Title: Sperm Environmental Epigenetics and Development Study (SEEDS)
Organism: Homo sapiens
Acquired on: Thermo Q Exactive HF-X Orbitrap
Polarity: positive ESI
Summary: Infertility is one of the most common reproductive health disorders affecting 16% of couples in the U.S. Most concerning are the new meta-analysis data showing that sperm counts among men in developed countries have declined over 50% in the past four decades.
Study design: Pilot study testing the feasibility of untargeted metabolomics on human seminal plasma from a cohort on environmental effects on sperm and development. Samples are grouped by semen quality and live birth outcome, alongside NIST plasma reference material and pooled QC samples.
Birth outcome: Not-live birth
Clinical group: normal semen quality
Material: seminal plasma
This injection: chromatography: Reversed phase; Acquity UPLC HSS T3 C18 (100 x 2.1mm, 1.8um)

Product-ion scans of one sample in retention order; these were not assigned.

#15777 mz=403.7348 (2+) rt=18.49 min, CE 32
403.7349 | 48 / 384.1668 | 69 / 254.9721 | 46 / 131.0866 | 45 / 124.0163 | 84 / 121.1013 | 50 / 95.0855 | 80 / 93.0704 | 61 / 91.0542 | 44 / 85.1016 | 64 / 81.0699 | 87 / 71.0858 | 71 / 67.0547 | 65 / 57.0704 | 100

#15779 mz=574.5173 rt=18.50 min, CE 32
574.5181 | 100 / 81.0702 | 1 / 63.8390 | 1 / 63.8305 | 3

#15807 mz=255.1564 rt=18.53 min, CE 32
241.9955 | 13 / 241.0385 | 22 / 230.8987 | 14 / 227.0255 | 16 / 223.0942 | 26 / 216.8890 | 22 / 212.8801 | 58 / 211.8806 | 15 / 200.8941 | 13 / 196.9572 | 20 / 166.9450 | 14 / 87.0805 | 100 / 80.9480 | 36 / 76.9333 | 32

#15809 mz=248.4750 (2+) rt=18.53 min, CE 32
289.9189 | 22 / 236.4535 | 43 / 234.0304 | 25 / 233.1539 | 26 / 227.9533 | 28 / 227.4511 | 100 / 220.4450 | 39 / 189.0074 | 23 / 188.0216 | 47 / 186.0060 | 24 / 159.0642 | 42 / 147.9915 | 24 / 146.9753 | 25 / 96.9374 | 20

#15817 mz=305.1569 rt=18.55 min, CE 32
305.1579 | 100 / 290.9633 | 22 / 242.9052 | 11 / 234.8994 | 10 / 230.8672 | 6 / 220.8839 | 68 / 219.8748 | 19 / 218.8681 | 56 / 216.8906 | 8 / 203.8798 | 16 / 202.8733 | 51 / 201.8659 | 21 / 67.9350 | 17 / 51.9403 | 10

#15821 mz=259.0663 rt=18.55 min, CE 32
245.0508 | 100 / 231.0373 | 6 / 227.0470 | 7 / 219.8757 | 20 / 218.8675 | 22 / 215.0402 | 97 / 201.8639 | 9 / 201.0240 | 8 / 197.0300 | 15 / 185.0296 | 31 / 183.0161 | 6 / 167.0193 | 11 / 67.9349 | 7 / 51.9403 | 5

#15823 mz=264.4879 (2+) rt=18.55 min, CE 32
289.9177 | 17 / 243.4650 | 17 / 236.9565 | 14 / 236.4570 | 40 / 234.9598 | 18 / 234.4591 | 46 / 229.4491 | 11 / 227.9520 | 34 / 227.4516 | 100 / 220.9430 | 8 / 220.4437 | 24 / 146.9747 | 18 / 96.9378 | 10 / 74.9377 | 8

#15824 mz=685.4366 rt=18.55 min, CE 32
685.4330 | 100 / 535.1539 | 1 / 482.8288 | 1 / 193.0963 | 1 / 184.0721 | 2

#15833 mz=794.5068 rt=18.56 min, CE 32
794.5076 | 100 / 751.4694 | 5 / 504.3371 | 3 / 226.0224 | 12 / 185.9901 | 22 / 185.0774 | 13 / 184.0737 | 99 / 182.9801 | 12 / 167.9798 | 85 / 142.9482 | 12 / 124.9997 | 7 / 124.9378 | 59 / 104.1077 | 4 / 86.0968 | 13

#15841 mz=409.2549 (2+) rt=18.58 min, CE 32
504.3432 | 16 / 479.3329 | 23 / 478.3288 | 100 / 419.2540 | 9 / 341.1839 | 7 / 340.1810 | 54 / 190.0030 | 11 / 189.0054 | 7 / 186.0077 | 7 / 184.0738 | 18 / 171.9935 | 7 / 163.0159 | 18 / 125.0002 | 14 / 86.0965 | 42

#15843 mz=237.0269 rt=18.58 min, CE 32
223.0639 | 53 / 222.9542 | 15 / 209.0346 | 15 / 205.0023 | 11 / 191.0193 | 19 / 150.9904 | 12 / 126.9701 | 11 / 122.9748 | 11 / 108.9593 | 100 / 106.9437 | 44 / 94.9436 | 11 / 93.9355 | 11 / 76.9328 | 11 / 71.0495 | 23

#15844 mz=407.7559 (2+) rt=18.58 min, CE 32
479.3307 | 19 / 478.3297 | 100 / 399.2689 | 15 / 398.7681 | 37 / 398.2693 | 10 / 355.1924 | 30 / 338.1866 | 10 / 337.1823 | 66 / 336.1846 | 27 / 335.1658 | 24 / 184.0737 | 95 / 163.0152 | 15 / 124.9999 | 16 / 86.0965 | 48

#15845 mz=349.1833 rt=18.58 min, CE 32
349.1834 | 100 / 338.9783 | 1 / 320.9614 | 8 / 302.9461 | 6 / 272.9808 | 7 / 268.9885 | 1 / 218.8900 | 6 / 217.8804 | 1 / 216.8739 | 5 / 200.8790 | 6 / 199.8702 | 1 / 139.0164 | 1

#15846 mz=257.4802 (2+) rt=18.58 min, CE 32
227.4516 | 19 / 224.9881 | 31 / 219.8790 | 15 / 218.8805 | 41 / 217.8807 | 32 / 214.9664 | 16 / 210.9727 | 100 / 203.8842 | 16 / 202.8874 | 44 / 196.9557 | 64 / 194.9763 | 37 / 180.9612 | 82 / 140.0681 | 16 / 125.0260 | 40

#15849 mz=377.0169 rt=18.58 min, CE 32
358.4124 | 19 / 349.9095 | 14 / 349.4088 | 100 / 348.9153 | 15 / 348.4115 | 29 / 340.4046 | 28 / 337.4065 | 16 / 328.4048 | 17 / 321.3777 | 16 / 316.9571 | 18 / 314.9667 | 14 / 296.9524 | 33 / 278.9436 | 19 / 202.8723 | 16

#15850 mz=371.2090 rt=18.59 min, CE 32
339.1830 | 44 / 322.9524 | 100 / 311.2944 | 27 / 310.9326 | 60 / 304.9416 | 84 / 220.8840 | 37 / 218.8686 | 38 / 203.0221 | 28 / 202.8735 | 71 / 199.0276 | 24 / 189.0060 | 53 / 185.0116 | 37 / 174.9902 | 28 / 170.9958 | 20

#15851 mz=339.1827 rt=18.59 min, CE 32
328.9428 | 35 / 322.9523 | 86 / 310.9303 | 100 / 304.9422 | 65 / 292.9158 | 23 / 220.8840 | 90 / 218.8679 | 53 / 203.8783 | 20 / 203.0208 | 25 / 202.8735 | 95 / 199.0276 | 22 / 189.0056 | 45 / 185.0115 | 29 / 174.9905 | 24

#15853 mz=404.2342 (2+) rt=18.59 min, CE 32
547.3391 | 80 / 250.9181 | 100 / 189.6286 | 67 / 72.4851 | 74

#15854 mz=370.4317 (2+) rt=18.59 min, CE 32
342.8930 | 17 / 339.1820 | 26 / 338.1868 | 20 / 324.9495 | 23 / 322.9517 | 100 / 311.2954 | 83 / 310.9330 | 49 / 304.9421 | 93 / 292.9206 | 22 / 286.9325 | 19 / 220.8837 | 27 / 218.8676 | 27 / 202.8736 | 56 / 189.0059 | 17

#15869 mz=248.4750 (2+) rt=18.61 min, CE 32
289.9206 | 24 / 236.4571 | 33 / 234.0284 | 26 / 233.1548 | 18 / 227.9520 | 35 / 227.4516 | 100 / 220.4437 | 42 / 189.0074 | 22 / 188.0228 | 57 / 186.0061 | 21 / 159.0657 | 52 / 147.9909 | 31 / 146.9741 | 38 / 99.0443 | 18

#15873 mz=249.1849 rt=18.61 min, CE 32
249.1862 | 100 / 236.9594 | 2 / 235.0226 | 1 / 233.1551 | 8 / 227.9527 | 4 / 220.9444 | 2 / 189.0075 | 2 / 163.0401 | 2 / 147.9907 | 3 / 146.9748 | 3 / 131.0004 | 1 / 115.0756 | 1 / 96.9379 | 3 / 67.9351 | 1

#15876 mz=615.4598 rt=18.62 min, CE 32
615.4576 | 100 / 585.4474 | 23 / 583.5485 | 2 / 569.4551 | 6 / 567.4417 | 3 / 559.3909 | 2 / 541.1083 | 2 / 529.3860 | 16 / 473.3261 | 9 / 412.7080 | 2 / 244.1436 | 3 / 229.0056 | 2 / 133.0285 | 2

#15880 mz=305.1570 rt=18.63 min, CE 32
305.1577 | 100 / 290.9629 | 21 / 242.9052 | 10 / 234.8994 | 10 / 221.8838 | 8 / 220.8839 | 72 / 219.8747 | 20 / 218.8681 | 54 / 216.8895 | 8 / 203.8801 | 16 / 202.8732 | 46 / 201.8655 | 18 / 67.9350 | 18 / 51.9403 | 9

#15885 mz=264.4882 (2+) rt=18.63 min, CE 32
289.9187 | 14 / 243.4648 | 16 / 236.9566 | 15 / 236.4570 | 44 / 234.9607 | 16 / 234.4594 | 40 / 229.4490 | 11 / 227.9520 | 35 / 227.4516 | 100 / 220.4438 | 21 / 210.8827 | 7 / 146.9748 | 17 / 128.9647 | 8 / 96.9378 | 9

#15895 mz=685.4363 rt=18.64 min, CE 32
685.4330 | 100 / 543.3495 | 1 / 411.0377 | 1 / 317.2079 | 2 / 261.2354 | 1 / 244.8857 | 1 / 184.0751 | 2 / 146.9799 | 1

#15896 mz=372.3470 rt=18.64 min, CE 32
372.3493 | 30 / 340.1817 | 33 / 324.9497 | 6 / 323.9530 | 26 / 311.9322 | 13 / 305.9399 | 23 / 293.9210 | 6 / 283.2634 | 100 / 221.8824 | 7 / 219.8697 | 10 / 203.8755 | 16 / 202.8729 | 8 / 190.0045 | 6 / 90.9769 | 9

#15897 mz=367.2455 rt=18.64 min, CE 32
367.2487 | 100 / 338.9325 | 41 / 334.9432 | 5 / 320.9241 | 8 / 222.8863 | 6 / 220.8699 | 14 / 219.8692 | 5 / 218.8723 | 9 / 204.8712 | 6 / 90.9766 | 7 / 82.9454 | 5 / 80.9483 | 8

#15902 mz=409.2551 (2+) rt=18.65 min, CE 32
504.3445 | 14 / 479.3324 | 26 / 478.3291 | 100 / 419.2607 | 12 / 409.2532 | 17 / 358.1919 | 10 / 341.1825 | 8 / 340.1805 | 56 / 190.0038 | 7 / 184.0726 | 19 / 163.0161 | 18 / 125.0001 | 13 / 86.0964 | 38 / 80.9479 | 10

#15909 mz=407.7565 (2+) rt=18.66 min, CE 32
479.3251 | 20 / 478.3304 | 100 / 398.7615 | 22 / 355.1926 | 37 / 337.1815 | 52 / 336.1816 | 23 / 335.1682 | 17 / 323.2423 | 12 / 184.0735 | 38 / 163.0161 | 15 / 154.8936 | 9 / 125.0000 | 12 / 86.0966 | 45 / 76.9421 | 10

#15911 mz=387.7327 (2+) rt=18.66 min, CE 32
607.9036 | 63 / 372.9326 | 74 / 355.0778 | 76 / 350.4030 | 69 / 296.9520 | 73 / 272.9807 | 85 / 216.9541 | 100 / 215.9572 | 91 / 202.8736 | 64 / 121.1014 | 64 / 95.0856 | 75 / 80.9479 | 69 / 69.0693 | 62 / 57.0703 | 90
